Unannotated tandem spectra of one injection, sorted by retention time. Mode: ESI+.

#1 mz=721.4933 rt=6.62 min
231.214:13
217.198:29
147.120:100
133.104:21
105.073:28
93.037:16
91.057:73
77.042:19
73.047:21
61.011:11

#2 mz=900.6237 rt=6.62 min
434.298:21
433.299:100
283.085:10
281.105:14
254.963:11
229.001:58
214.986:27
213.007:14
147.120:22
91.057:12

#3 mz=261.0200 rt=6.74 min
238.001:27
195.015:7
194.011:100
184.975:3
177.004:5
176.001:30
170.995:19
156.979:5
152.984:15
128.984:3

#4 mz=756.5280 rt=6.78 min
434.298:27
433.298:85
307.211:19
267.090:19
247.012:11
232.997:8
229.002:100
214.985:34
213.007:30
197.011:19

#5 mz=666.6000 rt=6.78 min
644.591:5
643.586:7
530.234:5
514.738:4
391.306:20
172.014:8
171.014:100
155.019:26
153.004:10
115.964:5

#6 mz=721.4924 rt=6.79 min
217.199:19
147.120:100
133.104:20
129.109:11
105.073:25
93.037:16
91.057:81
77.042:20
73.047:18
61.011:14

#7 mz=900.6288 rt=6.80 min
434.300:24
433.299:100
325.077:13
281.106:17
254.962:15
229.002:67
214.986:21
213.007:20
147.120:32
91.057:17

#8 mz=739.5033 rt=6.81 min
434.300:30
433.298:100
307.211:21
281.105:18
267.089:17
247.011:15
229.001:77
214.986:28
213.006:20
197.012:13

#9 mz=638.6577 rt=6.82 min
593.599:9
403.440:5
327.335:34
311.314:22
310.309:100
309.326:40
171.014:37
153.004:5
140.089:5
90.863:4

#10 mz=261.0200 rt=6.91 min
238.001:35
219.990:6
195.015:9
194.011:100
178.987:4
176.000:40
170.995:19
152.984:13
128.984:8
91.927:7

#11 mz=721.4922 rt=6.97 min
217.198:28
147.120:100
133.104:23
129.109:13
105.073:32
93.037:18
91.057:85
77.042:22
75.026:12
73.047:21

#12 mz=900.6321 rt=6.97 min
579.372:11
434.299:45
433.299:100
325.076:23
281.106:11
267.090:12
229.001:79
214.987:39
147.120:32
91.057:14

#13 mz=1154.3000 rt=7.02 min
361.026:29
359.068:22
358.069:32
357.069:49
356.071:27
301.060:22
287.007:24
93.054:29
91.057:100
73.047:42

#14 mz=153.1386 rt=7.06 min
153.139:100
115.964:9
111.020:7
110.071:8
101.011:9
100.014:9
98.007:13
97.010:24
89.002:29
88.004:56

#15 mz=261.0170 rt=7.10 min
238.001:32
219.990:4
195.015:6
194.011:100
176.001:41
170.995:25
152.985:12
128.984:5
107.061:3

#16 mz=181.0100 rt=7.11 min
171.978:4
148.962:7
140.996:18
139.988:87
125.972:7
116.972:100
114.956:4
98.961:8
57.935:4

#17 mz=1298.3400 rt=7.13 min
359.028:37
357.069:22
356.071:25
355.069:49
299.061:55
285.010:29
225.043:25
167.055:25
91.057:100
73.047:28

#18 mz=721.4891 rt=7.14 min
217.199:24
147.120:100
133.104:24
105.073:32
93.037:19
91.058:80
83.086:8
77.042:26
75.026:8
73.047:28

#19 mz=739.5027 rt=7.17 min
434.300:42
433.298:100
409.171:10
307.211:19
281.104:11
267.090:17
247.012:17
229.002:91
214.986:36
213.007:22

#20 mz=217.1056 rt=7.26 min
217.105:100
176.119:11
175.098:23
153.937:35
151.941:24
135.926:19
134.071:11
133.930:14
90.976:20
80.948:97

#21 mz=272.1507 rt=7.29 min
272.151:100
232.070:15
231.143:5
231.124:23
230.140:48
190.098:2
162.998:5
149.071:5
148.087:5
124.087:2

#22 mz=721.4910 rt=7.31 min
231.214:13
217.198:30
147.120:100
133.105:21
129.109:11
105.073:24
93.037:15
91.057:64
77.042:19
73.047:18

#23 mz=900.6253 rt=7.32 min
434.301:24
433.299:100
325.077:16
281.107:16
254.963:8
229.002:64
214.986:24
213.007:10
147.120:26
91.057:16

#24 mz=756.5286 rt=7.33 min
434.300:26
433.298:100
307.212:17
299.059:30
281.106:15
229.002:73
214.986:28
197.011:16
171.014:15
91.057:20

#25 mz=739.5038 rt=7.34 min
434.301:40
433.298:88
307.210:15
281.106:17
267.090:20
247.012:21
229.002:100
214.986:42
213.007:29
197.012:17

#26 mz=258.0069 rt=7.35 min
190.020:18
148.009:6
147.014:18
107.060:6
105.004:10
104.008:77
90.977:5
87.977:100
80.948:5

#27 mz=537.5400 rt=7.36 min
537.536:4
299.306:23
299.063:4
283.282:23
282.278:100
281.295:32
91.926:5
64.978:3

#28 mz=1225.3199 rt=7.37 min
361.027:16
360.031:14
357.069:32
356.071:27
355.070:31
299.062:36
285.009:26
167.055:16
91.057:100
73.047:40

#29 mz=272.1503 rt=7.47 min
272.150:100
232.069:16
231.143:4
231.124:23
230.140:48
162.998:6
149.071:5
148.087:5
135.003:4
124.087:5

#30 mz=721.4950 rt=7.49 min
231.214:10
217.199:27
147.120:100
133.105:17
129.109:13
105.073:24
93.037:12
91.057:58
77.042:17
73.047:17

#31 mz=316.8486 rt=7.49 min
271.873:10
269.877:11
253.862:31
251.866:25
151.941:10
147.014:10
135.926:6
133.930:11
90.977:24
80.948:100

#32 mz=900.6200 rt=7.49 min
434.304:25
433.298:100
325.078:15
255.000:8
247.011:14
240.983:8
229.001:59
214.986:18
197.013:8
147.120:24

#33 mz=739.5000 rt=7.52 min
434.301:34
433.299:100
307.212:19
283.084:14
281.105:20
267.090:20
247.011:15
229.002:71
214.986:34
213.006:23

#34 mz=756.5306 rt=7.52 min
434.299:30
433.299:100
307.212:10
283.085:10
230.002:10
229.002:73
214.986:22
213.006:22
171.014:10
91.057:9

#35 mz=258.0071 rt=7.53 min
190.020:25
147.014:16
107.060:4
105.004:9
104.008:75
90.977:9
87.977:100
80.948:8

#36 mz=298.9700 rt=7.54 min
230.985:10
190.020:7
184.889:13
164.002:4
162.998:100
133.086:4
104.008:9
90.977:45
89.060:7
87.977:13

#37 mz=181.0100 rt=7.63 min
164.082:7
148.962:7
140.996:18
140.082:9
139.988:84
139.098:7
138.103:12
125.972:6
116.972:100
98.961:10

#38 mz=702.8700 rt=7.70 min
362.927:13
294.940:5
226.952:100
158.964:52
90.977:44
80.948:4
64.978:5

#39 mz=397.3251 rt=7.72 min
397.325:45
380.317:34
379.314:100
321.325:4

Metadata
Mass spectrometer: Q Exactive
Sample: run type: blank
Data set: ONR MouseStudy
MassIVE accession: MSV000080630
